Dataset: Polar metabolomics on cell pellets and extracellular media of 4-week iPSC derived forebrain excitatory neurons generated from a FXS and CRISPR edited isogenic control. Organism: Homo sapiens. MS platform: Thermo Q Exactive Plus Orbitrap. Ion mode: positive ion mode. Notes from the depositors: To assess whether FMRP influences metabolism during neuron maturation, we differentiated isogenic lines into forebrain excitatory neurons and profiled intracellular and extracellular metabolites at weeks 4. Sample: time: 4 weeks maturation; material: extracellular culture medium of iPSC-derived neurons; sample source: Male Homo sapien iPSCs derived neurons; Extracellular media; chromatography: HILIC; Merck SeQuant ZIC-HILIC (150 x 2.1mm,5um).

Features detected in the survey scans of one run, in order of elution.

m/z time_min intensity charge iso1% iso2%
179.041 7.41 2.1e5 - - -
342.118 7.41 1.6e5 - - -
158.118 7.41 1.4e5 - - -
442.059 7.41 1.3e5 - - -
213.094 7.41 1.3e5 - - -
503.051 7.41 1.1e5 - - -
188.092 7.41 1.1e5 - - -
450.047 7.41 1.0e5 - - -
99.044 7.41 8.4e4 - - -
495.062 7.41 8.1e4 - - -
552.060 7.41 7.7e4 - - -
87.045 7.41 7.3e4 - - -
158.981 7.41 7.1e4 - - -
234.185 7.41 5.8e4 - - -
228.123 7.41 4.4e4 - - -
103.055 7.41 4.2e4 - - -
133.076 7.41 3.9e4 - - -
711.070 7.43 6.2e5 - - -
183.086 7.43 5.0e5 - - -
239.139 7.43 4.5e5 1 17 -
717.061 7.43 3.8e5 - - -
340.047 7.43 3.6e5 - - -
304.086 7.43 3.3e5 - - -
444.057 7.43 3.3e5 - - -
144.066 7.43 3.2e5 - - -
129.055 7.43 2.8e5 - - -
336.053 7.43 2.8e5 - - -
287.060 7.43 2.6e5 - - -
147.065 7.43 2.4e5 - - -
501.054 7.43 2.2e5 - - -
285.047 7.43 2.0e5 - - -
373.151 7.43 2.0e5 - - -
198.011 7.43 2.0e5 - - -
111.044 7.43 1.9e5 - - -
391.053 7.43 1.8e5 - - -
719.057 7.43 1.8e5 - - -
342.044 7.43 1.7e5 - - -
83.050 7.43 1.6e5 - - -
283.050 7.43 1.6e5 - - -
393.050 7.43 1.3e5 - - -
287.044 7.43 1.2e5 - - -
395.047 7.43 1.0e5 - - -
186.149 7.43 9.0e4 - - -
390.177 7.43 8.5e4 - - -
707.074 7.43 8.0e4 - - -
85.029 7.43 7.8e4 - - -
233.028 7.43 7.5e4 - - -
184.133 7.43 5.9e4 - - -
289.041 7.43 5.4e4 - - -
196.007 7.43 4.8e4 - - -
81.034 7.43 4.7e4 - - -
144.102 7.45 2.3e5 - - -
410.095 7.45 9.4e4 - - -
303.090 7.45 9.2e4 - - -
241.102 7.45 8.2e4 - - -
264.108 7.45 8.0e4 - - -
194.010 7.45 7.3e4 - - -
382.064 7.45 6.7e4 - - -
150.091 7.45 4.9e4 - - -
127.062 7.45 4.8e4 - - -
134.106 7.45 4.6e4 - - -
418.209 7.48 3.2e5 - - -
332.118 7.48 1.4e5 - - -
113.046 7.48 6.9e4 - - -
388.181 7.48 6.5e4 - - -
200.113 7.48 5.5e4 - - -
154.061 7.48 3.5e4 - - -
309.042 7.50 2.5e5 - - -
241.032 7.50 1.1e5 - - -
228.144 7.50 1.0e5 - - -
308.046 7.50 7.6e4 - - -
268.104 7.50 5.3e4 - - -
166.046 7.50 4.4e4 - - -
124.087 7.53 7.2e5 - - -
403.132 7.53 4.4e5 1 16 -
395.133 7.53 1.9e5 - - -
403.111 7.53 1.7e5 - - -
298.991 7.53 1.5e5 - - -
174.087 7.53 1.5e5 - - -
82.945 7.53 1.4e5 - - -
300.988 7.53 1.3e5 - - -
105.045 7.53 1.1e5 - - -
221.042 7.53 1.1e5 - - -
167.082 7.53 1.1e5 - - -
137.046 7.53 8.9e4 - - -
96.922 7.53 7.9e4 - - -
223.075 7.53 7.6e4 - - -
419.097 7.53 7.3e4 - - -
184.030 7.53 6.4e4 - - -
155.107 7.53 4.4e4 - - -
105.070 7.53 4.3e4 - - -
307.150 7.53 4.3e4 - - -
167.118 7.53 3.8e4 - - -
90.092 7.55 7.3e5 - - -
80.948 7.55 4.2e5 - - -
347.094 7.55 3.4e5 - - -
331.024 7.55 1.2e5 - - -
220.133 7.55 1.1e5 - - -
292.036 7.55 9.8e4 - - -
387.147 7.55 8.4e4 - - -
425.093 7.55 7.8e4 - - -
194.045 7.55 7.5e4 - - -
387.135 7.55 5.7e4 - - -
185.129 7.55 4.2e4 - - -
247.140 7.57 4.1e5 - - -
156.150 7.57 8.8e4 - - -
171.077 7.57 5.5e4 - - -
284.197 7.60 2.1e5 - - -
339.264 7.60 9.9e4 - - -
125.038 7.60 9.5e4 - - -
155.154 7.60 9.3e4 - - -
369.076 7.60 7.6e4 - - -
280.087 7.62 1.2e5 - - -
198.113 7.62 8.3e4 - - -
708.511 7.62 7.1e4 - - -
271.143 7.62 7.0e4 - - -
180.102 7.62 6.9e4 - - -
97.085 7.62 6.8e4 - - -
302.196 7.62 5.9e4 - - -
186.197 7.62 5.7e4 - - -
234.149 7.62 5.0e4 - - -
112.040 7.62 4.9e4 - - -
180.003 7.65 1.8e5 - - -
387.019 7.65 1.6e5 - - -
440.092 7.65 1.6e5 - - -
193.095 7.65 1.4e5 - - -
455.185 7.65 1.3e5 - - -
140.126 7.65 1.0e5 - - -
445.164 7.65 9.6e4 - - -
363.028 7.65 8.7e4 - - -
437.070 7.65 8.6e4 - - -
181.097 7.65 8.3e4 - - -
337.179 7.65 6.8e4 - - -
105.074 7.65 5.3e4 - - -
305.070 7.67 6.0e5 - - -
402.133 7.67 2.5e5 - - -
375.117 7.67 1.6e5 - - -
299.053 7.67 1.4e5 - - -
261.121 7.67 1.2e5 - - -
278.248 7.67 1.1e5 - - -
175.119 7.67 1.0e5 - - -
246.094 7.67 7.8e4 - - -
154.123 7.67 5.6e4 - - -
120.080 7.69 6.3e5 - - -
380.151 7.69 5.9e5 - - -
261.088 7.69 4.1e5 - - -
198.043 7.69 3.3e5 - - -
424.115 7.69 3.1e5 - - -
277.139 7.69 1.9e5 - - -
240.109 7.69 1.7e5 - - -
229.118 7.69 1.6e5 - - -
446.110 7.69 1.4e5 - - -
277.062 7.69 1.3e5 - - -
381.079 7.69 1.1e5 - - -
97.992 7.69 1.1e5 - - -
258.094 7.69 1.1e5 - - -
433.203 7.69 1.1e5 - - -
275.103 7.69 9.0e4 - - -
200.165 7.69 8.8e4 - - -
302.016 7.69 8.4e4 - - -
124.076 7.69 7.8e4 - - -
228.171 7.69 7.2e4 - - -
196.039 7.69 6.8e4 - - -
365.207 7.69 5.6e4 - - -
142.048 7.72 5.7e5 - - -
214.067 7.72 5.4e5 1 15 21
194.085 7.72 3.7e5 1 18 43
235.072 7.72 3.0e5 - - -
332.112 7.72 2.3e5 - - -
396.129 7.72 1.9e5 - - -
310.130 7.72 1.4e5 - - -
162.076 7.72 1.3e5 - - -
582.272 7.72 1.0e5 - - -
168.069 7.72 9.5e4 - - -
108.081 7.72 9.0e4 - - -
160.097 7.72 9.0e4 - - -
213.090 7.74 7.8e5 - - -
98.060 7.74 7.6e5 - - -
341.174 7.74 7.0e5 1 22 -
314.138 7.74 6.5e5 - - -
233.036 7.74 5.6e5 - - -
124.079 7.74 4.5e5 - - -
145.097 7.74 3.4e5 - - -
180.062 7.74 2.1e5 - - -
75.058 7.74 1.9e5 - - -
76.040 7.74 1.8e5 - - -
251.017 7.74 1.8e5 - - -
173.129 7.74 1.7e5 - - -
318.097 7.74 1.6e5 - - -
364.121 7.74 1.4e5 - - -
102.062 7.74 1.2e5 - - -
149.082 7.74 1.0e5 - - -
173.041 7.74 9.4e4 - - -
102.049 7.74 8.6e4 - - -
257.054 7.74 8.3e4 - - -
270.148 7.74 6.9e4 - - -
102.045 7.74 6.7e4 - - -
152.107 7.74 6.3e4 - - -
102.066 7.74 5.0e4 - - -
143.082 7.77 7.3e5 - - -
